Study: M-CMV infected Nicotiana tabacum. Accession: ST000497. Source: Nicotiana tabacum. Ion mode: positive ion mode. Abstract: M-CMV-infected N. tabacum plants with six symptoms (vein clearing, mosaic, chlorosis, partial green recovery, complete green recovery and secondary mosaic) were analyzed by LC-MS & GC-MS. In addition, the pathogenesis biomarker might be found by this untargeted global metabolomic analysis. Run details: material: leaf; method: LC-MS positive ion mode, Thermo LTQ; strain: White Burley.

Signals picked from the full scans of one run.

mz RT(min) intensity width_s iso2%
515.4 1.15 1.1e5 1 -
163.1 1.16 7.6e7 2 1
324.8 1.16 1.7e6 2 1
361.0 1.16 1.7e5 2 30
323.6 1.16 1.1e5 2 -
195.2 1.16 9.4e4 2 -
423.1 1.16 7.3e4 2 -
324.2 1.17 5.3e5 3 -
515.4 1.20 8.1e4 1 -
93.0 1.21 3.1e5 5 -
159.1 1.24 2.2e5 11 -
192.9 1.25 6.6e4 3 -
515.4 1.26 1.4e6 2 6
210.1 1.27 8.9e5 5 2
258.3 1.27 1.8e5 1 -
438.0 1.27 9.9e4 5 -
193.0 1.27 8.0e4 5 -
202.2 1.27 4.4e5 2 -
222.1 1.28 3.1e5 3 6
179.1 1.30 8.1e5 2 -
357.3 1.30 3.4e5 2 3
161.1 1.31 6.9e6 2 -
332.2 1.31 3.0e5 2 4
124.1 1.32 2.6e5 2 -
515.4 1.32 3.7e5 2 6
256.2 1.32 1.2e5 2 -
290.0 1.32 6.7e4 2 28
130.0 1.33 7.0e5 2 -
259.0 1.33 2.5e5 2 7
147.0 1.33 2.5e5 2 -
249.1 1.34 6.5e4 2 15
186.1 1.36 5.2e6 2 2
138.0 1.36 3.7e6 1 1
371.0 1.36 5.0e5 1 5
323.0 1.36 1.4e5 1 -
185.2 1.36 7.3e4 3 -
370.3 1.36 6.8e4 2 -
367.0 1.36 1.9e5 2 6
182.1 1.37 1.3e6 2 3
245.0 1.39 1.1e6 2 3
488.9 1.39 4.3e5 2 5
488.1 1.39 7.7e4 1 -
267.1 1.39 7.1e4 2 -
96.1 1.39 8.9e4 5 -
256.1 1.42 1.9e5 2 6
136.0 1.42 1.0e5 3 -
119.0 1.42 6.2e4 3 -
205.0 1.45 2.8e5 2 -
188.0 1.45 1.0e5 2 -
319.1 1.46 8.8e4 2 -
132.0 1.47 3.4e6 2 1
263.0 1.47 7.1e4 2 -
208.0 1.51 7.8e4 2 -
135.0 1.52 2.1e7 2 1
269.0 1.52 7.8e5 1 -
132.1 1.52 4.4e6 2 -
265.9 1.52 2.7e5 2 -
268.3 1.52 1.8e5 2 -
96.3 1.52 1.2e5 3 -
412.8 1.52 6.5e4 3 -
263.0 1.53 6.6e4 2 -
348.2 1.54 2.0e5 2 5
284.1 1.56 1.9e5 2 -
168.1 1.56 1.6e5 2 -
552.3 1.56 9.3e4 2 13
126.0 1.56 8.1e4 2 -
474.4 1.63 1.0e5 2 7
169.1 1.63 2.0e5 2 26
249.2 1.64 1.0e5 2 -
88.0 1.67 9.9e6 2 -
161.0 1.67 9.8e4 3 -
322.3 1.67 7.4e4 2 14
307.1 1.70 6.4e4 2 -
168.1 1.71 2.2e5 2 -
270.1 1.77 1.1e5 2 -
220.1 1.82 1.2e6 2 5
461.1 1.82 6.7e4 1 -
95.7 1.82 6.8e4 7 -
96.2 1.83 1.7e5 5 -
185.1 1.85 7.2e4 2 -
243.2 1.88 7.6e4 3 -
174.1 1.89 4.9e6 1 1
173.2 1.89 2.2e6 1 -
172.2 1.89 1.4e6 2 -
347.1 1.89 1.6e5 1 -
345.1 1.89 1.3e5 1 -
346.1 1.89 1.2e5 1 -
171.1 1.89 5.2e5 1 -
251.2 1.89 2.1e5 1 -
344.1 1.89 7.1e4 2 -
166.1 1.91 1.1e7 2 1
331.0 1.91 5.5e5 2 -
188.1 1.91 9.7e4 2 -
330.4 1.91 8.5e4 2 -
443.9 1.91 6.7e4 2 -
195.0 1.94 9.0e4 3 -
122.0 1.95 1.4e7 2 1
243.0 1.95 1.5e5 2 -
105.1 1.95 1.0e5 2 -
400.0 1.95 6.9e4 4 13
400.1 1.96 7.3e4 3 12
96.1 1.98 2.0e5 7 -
162.3 1.99 7.1e4 3 -
95.6 2.00 6.8e4 5 -
184.1 2.02 6.5e4 2 -
348.0 2.03 1.1e5 2 -
212.1 2.04 7.8e4 2 -
316.3 2.05 2.2e5 2 5
265.2 2.08 4.5e5 2 6
218.1 2.08 6.4e4 2 -
220.1 2.09 3.5e5 2 -
250.2 2.11 3.0e5 2 -
448.4 2.14 2.2e5 2 6
95.6 2.14 7.9e4 10 -
252.0 2.15 7.4e4 2 -
319.2 2.19 2.0e5 2 -
300.4 2.20 1.1e5 2 -
599.6 2.20 7.4e4 2 -
161.0 2.21 6.3e5 2 -
210.1 2.24 9.4e6 1 2
419.2 2.24 1.5e6 1 6
209.2 2.24 8.8e5 2 -
418.4 2.24 4.0e5 2 -
515.2 2.24 1.2e5 1 16
487.9 2.24 7.4e4 2 -
232.2 2.24 7.1e4 2 -
414.1 2.26 7.2e4 1 13
178.2 2.26 9.0e4 2 -
205.1 2.27 2.0e6 2 1
409.1 2.27 1.3e5 2 8
316.4 2.28 4.6e5 2 3
298.2 2.29 1.6e5 2 -
265.2 2.29 8.6e4 2 7
256.1 2.31 9.2e4 2 -
130.1 2.32 1.2e6 2 -
300.4 2.33 1.1e5 2 -
301.2 2.33 6.8e4 2 -
318.1 2.37 1.3e5 2 -
176.1 2.37 8.0e4 2 -
295.2 2.40 6.6e4 2 -
95.5 2.40 6.1e4 5 -
190.0 2.41 2.9e5 2 -
152.1 2.41 8.5e4 2 -
195.2 2.41 7.6e4 3 -
374.1 2.45 7.5e4 2 12
333.3 2.47 1.2e5 2 -
96.1 2.48 2.1e5 19 -
227.2 2.52 6.4e4 1 15
114.0 2.53 4.2e5 2 -
300.3 2.54 1.3e5 2 -
95.8 2.55 1.3e5 2 -
197.1 2.62 6.4e5 2 -
198.1 2.62 1.9e5 2 -
195.9 2.62 9.9e4 24 -
404.0 2.62 2.7e5 2 -
409.3 2.63 6.9e4 2 -
291.3 2.63 6.3e4 2 -
170.1 2.64 6.7e5 2 -
187.1 2.64 1.6e5 4 -
359.1 2.64 1.3e5 2 -
192.1 2.64 7.7e4 2 -
360.1 2.64 7.1e4 2 -
284.1 2.64 6.6e4 2 -
169.1 2.64 2.9e6 2 -
168.2 2.64 4.9e5 2 -
191.2 2.64 2.9e5 2 -
220.1 2.64 7.5e4 2 -
324.2 2.65 1.2e5 2 -
329.2 2.65 1.2e5 2 -
376.1 2.66 9.2e4 2 -
185.1 2.66 9.7e6 2 -
368.9 2.66 2.0e6 2 3
391.1 2.66 6.8e5 2 3
201.9 2.66 5.4e5 2 -
367.9 2.66 2.0e5 2 -
390.1 2.66 1.5e5 3 -
623.0 2.66 1.3e5 2 11
606.2 2.66 8.2e4 2 -
207.1 2.67 9.0e5 2 -
370.0 2.67 3.1e5 3 -
184.2 2.68 6.8e5 2 -
390.4 2.68 1.7e5 3 -
206.1 2.68 6.3e4 2 -
357.5 2.69 6.2e4 2 -
174.1 2.70 6.4e4 2 -
344.3 2.73 2.0e5 2 -
195.9 2.73 9.0e4 5 -
477.7 2.76 1.2e5 2 -
200.1 2.77 3.0e7 2 30
398.9 2.77 9.5e5 2 -
400.9 2.77 5.0e5 2 15
222.1 2.77 1.7e5 2 -
272.9 2.77 1.0e5 2 -
331.2 2.77 1.0e5 2 13
849.8 2.77 9.1e4 2 -
224.2 2.77 8.3e4 2 -
851.9 2.77 8.0e4 2 -
508.1 2.77 7.8e4 2 -
398.1 2.77 6.7e4 3 -
478.0 2.78 1.1e5 2 -
430.4 2.80 6.6e4 3 19
252.1 2.81 7.0e4 2 -
411.3 2.83 6.5e4 2 -
370.1 2.83 1.9e5 2 6
169.1 2.83 1.1e5 4 -
312.1 2.84 8.2e4 2 -
84.0 2.85 8.3e4 50 -
219.1 2.86 4.8e5 2 3
420.2 2.86 2.0e5 2 5
416.3 2.87 6.1e4 2 7
288.2 2.88 4.8e5 2 4
293.2 2.88 9.2e4 2 -
388.3 2.89 1.9e5 2 13
204.2 2.90 3.0e5 2 -
178.0 2.90 9.6e4 2 -
209.1 2.90 6.3e4 2 -
312.2 2.91 1.2e5 2 -
217.2 2.92 1.6e5 2 -
365.2 2.96 8.2e4 2 10
377.3 2.96 2.1e5 2 6
244.1 2.98 6.8e6 2 -
246.1 2.98 6.6e6 2 1
488.8 2.98 2.6e5 2 -
490.8 2.98 1.2e5 2 -
266.1 2.98 1.1e5 2 -
486.8 2.98 9.8e4 2 -
268.1 2.98 9.1e4 2 -
431.4 2.98 6.5e4 2 -
521.9 2.98 6.4e4 2 -
95.9 3.01 1.7e5 3 -
387.1 3.02 7.3e4 2 -
409.3 3.02 7.0e4 2 -
197.1 3.02 2.7e5 4 -
198.1 3.02 1.8e5 2 -
196.0 3.03 4.4e5 2 -
197.2 3.03 3.5e5 3 -
432.3 3.03 2.1e5 2 8
218.1 3.03 7.2e4 2 -
406.1 3.05 1.7e5 2 6
411.4 3.05 1.0e5 2 -
96.2 3.06 2.6e5 4 -
102.0 3.06 1.5e5 185 -
370.1 3.08 7.6e4 2 -
201.2 3.11 8.4e4 2 -
95.5 3.12 7.4e4 2 -
238.2 3.14 8.5e4 2 -
304.1 3.15 8.8e4 26 -
476.4 3.17 1.8e5 2 8
537.1 3.17 1.3e5 3 6
95.6 3.20 1.0e5 2 -
449.5 3.22 6.1e4 2 -
234.1 3.22 7.5e6 2 2
217.1 3.22 1.4e6 2 2
455.0 3.22 4.8e5 2 5
239.2 3.22 4.1e5 2 -
704.2 3.22 1.3e5 2 13
188.2 3.24 2.4e5 2 -
210.2 3.24 8.0e4 2 -
266.1 3.27 3.7e5 2 -
172.2 3.27 7.3e4 3 -
520.5 3.28 1.1e5 2 10
271.2 3.31 1.1e5 2 -
374.2 3.32 8.7e4 2 10
321.1 3.33 1.8e5 2 -
343.2 3.33 6.4e4 2 -
302.3 3.35 8.9e4 2 -
95.6 3.36 1.2e5 8 -
564.5 3.38 7.3e4 2 11
473.5 3.38 2.5e5 2 10
96.1 3.39 2.8e5 5 -
321.2 3.39 8.1e4 2 -
298.0 3.43 7.5e4 2 -
278.5 3.43 6.3e4 3 -
151.1 3.45 8.6e5 2 -
150.2 3.46 8.6e4 3 -
192.1 3.46 4.1e5 2 -
197.1 3.46 2.0e5 2 -
389.4 3.52 5.6e5 2 -
390.4 3.52 3.1e5 2 8
388.3 3.53 7.7e4 2 -
218.3 3.54 9.5e5 2 2
95.6 3.55 1.4e5 3 -
475.5 3.56 1.4e5 2 -
447.1 3.59 7.5e4 3 -
199.1 3.60 4.9e6 2 2
204.1 3.60 1.2e6 2 -
198.0 3.60 2.0e7 2 -
181.2 3.60 6.0e6 2 4
203.1 3.60 4.0e6 2 -
180.2 3.60 1.4e6 2 -
135.1 3.60 5.4e5 3 -
383.1 3.60 4.9e5 2 -
384.1 3.60 2.5e5 2 -
377.7 3.60 2.4e5 2 -
179.2 3.60 2.3e5 2 -
382.2 3.60 1.9e5 2 -
151.1 3.60 1.8e5 5 -
136.1 3.60 1.5e5 4 -
595.1 3.60 7.9e4 2 -
233.0 3.60 7.5e4 2 -
360.4 3.60 6.7e4 4 -
219.1 3.60 6.4e4 3 -
262.3 3.61 4.7e5 2 3
202.2 3.61 4.1e5 2 -
446.2 3.61 8.3e4 3 -
196.3 3.62 1.6e5 2 -
134.2 3.62 6.8e4 3 -
174.3 3.62 7.9e4 2 -
96.0 3.66 2.7e5 5 -
322.2 3.66 1.1e5 2 -
306.4 3.66 6.2e4 2 -
519.2 3.68 7.6e4 2 11
388.2 3.68 6.2e4 2 -
523.4 3.74 1.8e5 2 12
522.4 3.75 2.3e5 2 -
371.1 3.75 1.2e5 2 -
393.3 3.75 7.5e4 2 -
280.2 3.77 4.8e5 2 3
285.3 3.77 2.2e5 2 -
316.0 3.82 1.3e5 2 -
321.2 3.82 8.9e4 2 13
151.1 3.82 1.8e5 2 -
150.0 3.83 6.6e5 2 -
181.9 3.83 9.9e4 3 -
180.1 3.85 2.2e5 3 -
96.1 3.86 4.1e5 6 -
254.1 3.87 1.2e5 2 -
457.1 3.90 2.0e5 2 -
479.4 3.90 7.9e4 2 -
194.1 3.92 2.0e5 2 -
171.1 3.92 7.8e4 2 -
228.1 3.93 7.8e4 2 -
206.1 3.96 9.8e5 2 3
211.1 3.96 3.1e5 2 -
189.0 3.96 1.5e5 2 -
196.0 3.98 1.2e5 5 -
325.4 3.99 8.6e4 2 17
301.2 4.00 2.0e5 2 -
324.4 4.00 1.6e5 2 -
302.2 4.00 1.1e5 2 -
300.2 4.00 1.0e5 2 -
319.1 4.00 9.3e4 2 -
626.3 4.00 8.1e4 2 19
625.2 4.00 7.4e4 2 -
195.0 4.00 1.9e5 2 -
190.1 4.01 1.1e5 3 -
222.0 4.01 7.8e4 2 -
172.2 4.02 9.5e4 2 -
227.2 4.02 7.7e4 3 -
96.2 4.02 4.8e5 5 -
823.3 4.06 6.6e4 2 -
821.2 4.12 1.2e5 2 26
421.4 4.12 9.0e4 2 7
278.3 4.16 7.9e6 2 3
592.2 4.16 6.9e4 2 -
593.2 4.16 6.6e4 2 -
294.1 4.18 1.3e5 2 -
348.2 4.19 1.2e5 2 -
342.3 4.21 2.0e5 2 -
212.0 4.22 1.3e6 2 -
213.1 4.22 3.4e5 2 -
195.2 4.22 2.1e5 2 -
217.1 4.22 7.4e4 3 -
450.3 4.28 7.8e5 2 5
455.4 4.28 5.9e5 2 5
246.3 4.29 5.2e5 2 2
408.2 4.29 7.0e4 2 -
290.4 4.31 2.4e5 2 4
95.6 4.32 1.7e5 17 -
359.3 4.34 1.1e5 2 -
488.2 4.34 6.8e4 2 -
190.0 4.35 7.9e4 2 -
372.1 4.37 6.8e4 2 -
220.2 4.38 6.4e4 2 23
358.4 4.43 1.2e5 2 -
807.4 4.44 7.9e4 3 13
96.1 4.51 4.2e5 18 -
422.2 4.51 1.3e5 5 -
347.3 4.51 7.7e4 2 -
325.4 4.51 6.3e4 2 -
372.4 4.52 7.9e4 3 -
95.5 4.54 7.7e4 5 -
403.3 4.54 1.3e5 2 11
374.2 4.56 8.2e4 2 -
470.3 4.57 1.9e6 2 5
475.4 4.57 7.7e5 2 7
453.4 4.57 7.2e4 2 24
394.3 4.58 2.6e5 2 6
399.4 4.58 1.3e5 2 -
805.3 4.61 7.0e4 2 23
433.4 4.61 1.1e5 2 25
226.0 4.62 8.1e6 2 -
227.0 4.62 2.6e6 2 2
209.2 4.62 9.8e5 2 -
225.3 4.62 7.5e5 3 -
208.3 4.62 6.0e5 2 -
231.1 4.62 4.2e5 2 -
210.3 4.62 2.7e5 2 -
232.1 4.62 1.6e5 2 -
207.4 4.63 9.6e4 2 -
